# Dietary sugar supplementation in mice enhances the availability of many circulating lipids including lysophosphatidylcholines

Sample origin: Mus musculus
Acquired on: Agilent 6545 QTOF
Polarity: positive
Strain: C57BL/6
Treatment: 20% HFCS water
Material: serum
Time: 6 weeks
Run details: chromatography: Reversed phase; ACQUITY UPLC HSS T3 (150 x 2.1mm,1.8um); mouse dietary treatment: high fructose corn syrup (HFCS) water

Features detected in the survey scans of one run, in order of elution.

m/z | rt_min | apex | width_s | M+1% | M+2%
455.4 | 2.41 | 6.8e2 | 9 | - | -
444.3 | 2.41 | 3.7e2 | 6 | - | -
313.2 | 2.42 | 1.4e3 | 7 | 22 | -
431.2 | 2.42 | 9.4e2 | 8 | - | -
238.1 | 2.42 | 8.4e2 | 6 | - | -
804.5 | 2.42 | 3.5e2 | 7 | - | -
370.2 | 2.42 | 3.4e2 | 6 | - | -
379.2 | 2.43 | 1.9e3 | 7 | - | -
331.1 | 2.43 | 1.1e3 | 6 | - | -
269.2 | 2.43 | 4.5e2 | 7 | - | -
291.2 | 2.43 | 3.9e2 | 6 | - | -
395.1 | 2.43 | 3.9e2 | 7 | - | -
242.9 | 2.43 | 3.5e2 | 4 | - | -
369.2 | 2.44 | 1.1e3 | 9 | - | -
357.3 | 2.44 | 7.3e2 | 6 | - | -
386.2 | 2.44 | 4.5e2 | 8 | - | -
456.3 | 2.45 | 1.4e3 | 8 | 42 | -
470.3 | 2.45 | 4.5e2 | 7 | - | -
441.4 | 2.45 | 4.0e2 | 7 | - | -
297.2 | 2.48 | 1.1e3 | 14 | - | -
393.8 | 2.48 | 8.0e2 | 6 | - | -
786.5 | 2.48 | 5.1e2 | 8 | - | -
394.3 | 2.48 | 4.5e2 | 7 | - | -
279.2 | 2.49 | 6.7e2 | 16 | - | -
251.1 | 2.50 | 7.9e2 | 7 | - | -
323.1 | 2.50 | 7.1e2 | 7 | - | -
405.1 | 2.50 | 4.2e2 | 7 | - | -
394.8 | 2.51 | 4.7e2 | 8 | - | -
410.2 | 2.51 | 3.0e2 | 3 | - | -
251.2 | 2.52 | 5.3e2 | 9 | - | -
186.2 | 2.52 | 4.4e2 | 5 | - | -
370.3 | 2.53 | 2.0e3 | 8 | 28 | -
726.8 | 2.53 | 1.3e3 | 133 | - | -
924.8 | 2.53 | 1.1e3 | 70 | - | -
1276.7 | 2.53 | 6.5e2 | 106 | - | -
335.2 | 2.53 | 5.3e2 | 16 | - | -
313.2 | 2.53 | 3.3e2 | 6 | - | -
487.4 | 2.54 | 1.5e3 | 9 | 30 | -
473.4 | 2.54 | 7.4e2 | 8 | - | -
256.3 | 2.54 | 5.1e2 | 7 | - | -
334.3 | 2.54 | 4.7e2 | 6 | - | -
550.9 | 2.55 | 1.6e3 | 181 | - | -
390.9 | 2.56 | 3.9e2 | 24 | - | -
221.1 | 2.56 | 3.8e2 | 5 | - | -
295.2 | 2.57 | 1.0e3 | 12 | - | -
227.2 | 2.57 | 4.6e2 | 6 | - | -
630.4 | 2.57 | 4.5e2 | 8 | - | -
382.3 | 2.57 | 4.2e2 | 6 | - | -
1452.7 | 2.58 | 4.0e2 | 53 | - | -
588.8 | 2.58 | 3.6e2 | 9 | - | -
414.3 | 2.59 | 4.9e2 | 8 | - | -
231.2 | 2.60 | 5.8e2 | 5 | - | -
515.4 | 2.60 | 3.3e2 | 5 | - | -
568.3 | 2.61 | 4.8e2 | 18 | - | -
848.5 | 2.62 | 3.3e2 | 8 | - | -
447.2 | 2.63 | 4.2e2 | 5 | - | -
219.1 | 2.64 | 7.5e2 | 13 | - | -
534.3 | 2.66 | 4.0e2 | 6 | - | -
674.5 | 2.67 | 1.1e3 | 9 | - | -
600.4 | 2.67 | 7.5e2 | 10 | 39 | -
249.1 | 2.68 | 4.3e2 | 6 | - | -
256.3 | 2.69 | 3.7e2 | 3 | - | -
483.7 | 2.69 | 3.3e2 | 5 | - | -
1320.7 | 2.72 | 5.1e2 | 101 | - | -
470.3 | 2.72 | 1.8e3 | 8 | 38 | -
313.1 | 2.72 | 9.0e2 | 7 | - | -
1122.7 | 2.72 | 7.4e2 | 90 | - | -
386.2 | 2.72 | 6.8e2 | 7 | - | -
214.9 | 2.72 | 3.1e2 | 11 | - | -
515.4 | 2.73 | 4.0e2 | 5 | - | -
880.8 | 2.73 | 3.2e2 | 15 | - | -
299.2 | 2.75 | 5.2e2 | 8 | - | -
413.2 | 2.75 | 4.8e2 | 5 | - | -
588.8 | 2.75 | 3.6e2 | 22 | - | -
324.1 | 2.75 | 3.2e2 | 5 | - | -
251.1 | 2.77 | 1.3e3 | 8 | 20 | -
328.1 | 2.77 | 1.1e3 | 8 | - | -
323.1 | 2.78 | 1.2e3 | 7 | - | -
410.2 | 2.78 | 8.6e2 | 7 | - | -
697.4 | 2.78 | 3.3e2 | 5 | - | -
675.9 | 2.80 | 3.6e2 | 5 | - | -
946.8 | 2.81 | 8.8e2 | 108 | - | -
653.4 | 2.81 | 7.4e2 | 10 | - | -
440.9 | 2.81 | 4.6e2 | 29 | - | -
631.4 | 2.81 | 8.3e2 | 10 | - | -
1078.8 | 2.81 | 5.8e2 | 127 | - | -
283.2 | 2.81 | 4.0e2 | 7 | - | -
302.3 | 2.82 | 1.1e3 | 7 | - | -
1298.7 | 2.82 | 6.5e2 | 125 | - | -
675.5 | 2.82 | 5.4e2 | 16 | - | -
631.9 | 2.83 | 6.3e2 | 9 | - | -
286.3 | 2.83 | 5.4e2 | 10 | - | -
499.4 | 2.83 | 3.8e2 | 3 | - | -
764.8 | 2.83 | 3.2e2 | 3 | - | -
449.1 | 2.84 | 9.2e2 | 8 | - | -
653.9 | 2.84 | 5.4e2 | 8 | - | -
528.9 | 2.85 | 8.4e2 | 133 | - | -
242.9 | 2.85 | 3.9e2 | 27 | - | -
522.2 | 2.86 | 5.5e2 | 7 | - | -
669.5 | 2.86 | 4.3e2 | 2 | - | -
606.3 | 2.86 | 3.3e2 | 5 | - | -
592.3 | 2.86 | 5.3e2 | 9 | - | -
499.4 | 2.87 | 4.1e2 | 2 | - | -
278.2 | 2.88 | 6.8e2 | 7 | - | -
1254.7 | 2.88 | 3.3e2 | 22 | - | -
647.4 | 2.89 | 4.7e2 | 8 | - | -
219.2 | 2.89 | 4.1e2 | 4 | - | -
609.4 | 2.90 | 1.0e3 | 13 | 40 | -
625.4 | 2.90 | 8.0e2 | 6 | - | -
732.5 | 2.90 | 4.6e2 | 4 | - | -
515.4 | 2.91 | 1.0e3 | 3 | - | -
587.4 | 2.91 | 1.1e3 | 12 | 39 | -
587.9 | 2.92 | 1.0e3 | 11 | - | -
609.9 | 2.92 | 8.3e2 | 9 | - | -
566.3 | 2.94 | 9.9e2 | 7 | 34 | -
1474.7 | 2.94 | 4.4e2 | 112 | - | -
1112.7 | 2.94 | 4.1e2 | 9 | - | -
487.4 | 2.95 | 1.8e3 | 7 | - | -
565.9 | 2.95 | 1.0e3 | 12 | - | -
515.4 | 2.96 | 1.3e3 | 3 | 36 | -
297.2 | 2.96 | 4.1e2 | 4 | - | -
603.9 | 2.97 | 3.7e2 | 6 | - | -
503.4 | 2.97 | 3.3e2 | 4 | - | -
543.8 | 2.98 | 9.3e2 | 12 | - | -
603.4 | 2.98 | 6.7e2 | 8 | - | -
488.4 | 2.98 | 6.4e2 | 11 | - | -
658.5 | 2.98 | 4.9e2 | 11 | - | -
405.2 | 2.98 | 3.5e2 | 4 | - | -
468.3 | 2.99 | 8.5e2 | 7 | - | -
732.5 | 2.99 | 5.9e2 | 9 | - | -
184.1 | 3.00 | 5.3e2 | 7 | - | -
258.3 | 3.00 | 3.9e2 | 10 | - | -
848.5 | 3.00 | 3.7e2 | 7 | - | -
565.4 | 3.01 | 1.4e3 | 13 | 36 | -
521.3 | 3.01 | 1.4e3 | 13 | 30 | -
521.8 | 3.01 | 9.7e2 | 11 | - | -
486.3 | 3.01 | 9.1e2 | 8 | - | -
288.3 | 3.01 | 4.5e2 | 7 | - | -
515.4 | 3.02 | 1.3e3 | 7 | - | -
581.4 | 3.02 | 5.9e2 | 11 | - | -
981.6 | 3.04 | 8.0e2 | 12 | - | -
1100.8 | 3.04 | 7.9e2 | 126 | - | -
277.2 | 3.04 | 5.5e2 | 27 | - | -
1068.6 | 3.04 | 5.3e2 | 12 | 81 | -
559.9 | 3.04 | 4.9e2 | 10 | - | -
241.2 | 3.04 | 3.8e2 | 5 | - | -
334.2 | 3.06 | 1.3e3 | 5 | 21 | -
399.2 | 3.06 | 8.8e2 | 8 | - | -
500.3 | 3.06 | 8.2e2 | 8 | - | -
559.4 | 3.06 | 7.7e2 | 9 | - | -
219.2 | 3.06 | 6.6e2 | 5 | - | -
264.2 | 3.06 | 1.6e3 | 5 | - | -
499.3 | 3.06 | 1.3e3 | 12 | - | -
499.8 | 3.06 | 8.9e2 | 11 | - | -
1024.6 | 3.06 | 8.3e2 | 12 | 65 | -
372.3 | 3.06 | 5.9e2 | 5 | - | -
515.9 | 3.06 | 4.8e2 | 10 | - | -
336.2 | 3.06 | 3.9e2 | 5 | - | -
980.6 | 3.07 | 1.4e3 | 11 | - | -
487.4 | 3.07 | 9.9e2 | 2 | - | -
537.4 | 3.07 | 8.5e2 | 5 | - | -
371.3 | 3.08 | 1.1e3 | 2 | - | -
640.4 | 3.08 | 9.8e2 | 9 | - | -
245.2 | 3.08 | 4.7e2 | 3 | - | -
477.8 | 3.10 | 5.7e2 | 14 | - | -
537.9 | 3.10 | 5.0e2 | 9 | - | -
374.9 | 3.11 | 2.0e3 | 253 | - | -
371.3 | 3.11 | 1.3e3 | 3 | 41 | -
412.9 | 3.11 | 3.1e2 | 11 | - | -
500.3 | 3.12 | 4.7e2 | 4 | - | -
493.9 | 3.12 | 4.6e2 | 9 | - | -
455.8 | 3.14 | 3.0e2 | 3 | - | -
936.6 | 3.15 | 1.8e3 | 11 | - | -
471.3 | 3.15 | 9.6e2 | 9 | - | -
477.3 | 3.15 | 8.2e2 | 14 | - | -
640.9 | 3.15 | 7.3e2 | 9 | - | -
268.3 | 3.15 | 5.5e2 | 8 | - | -
543.4 | 3.15 | 4.6e2 | 7 | - | -
471.8 | 3.15 | 4.3e2 | 9 | - | -
390.9 | 3.15 | 3.9e2 | 9 | - | -
492.3 | 3.15 | 3.6e2 | 5 | - | -
566.8 | 3.15 | 3.4e2 | 24 | - | -
1452.7 | 3.15 | 3.2e2 | 3 | - | -
387.2 | 3.15 | 3.2e2 | 9 | - | -
458.3 | 3.15 | 3.1e2 | 3 | - | -
493.4 | 3.15 | 8.7e2 | 11 | - | -
894.6 | 3.15 | 4.9e2 | 11 | - | -
570.3 | 3.16 | 5.2e2 | 6 | - | -
937.6 | 3.17 | 1.1e3 | 11 | 38 | -
455.3 | 3.17 | 5.5e2 | 12 | - | -
1496.6 | 3.17 | 4.4e2 | 59 | - | -
214.9 | 3.17 | 4.0e2 | 3 | - | -
567.4 | 3.19 | 7.2e2 | 5 | - | -
592.3 | 3.19 | 3.5e2 | 6 | - | -
893.5 | 3.20 | 1.3e3 | 10 | - | -
849.5 | 3.20 | 1.6e3 | 11 | 29 | -
924.8 | 3.21 | 9.7e2 | 104 | - | -
440.9 | 3.21 | 4.5e2 | 35 | - | -
880.6 | 3.22 | 4.7e2 | 11 | - | -
449.8 | 3.22 | 3.1e2 | 4 | - | -
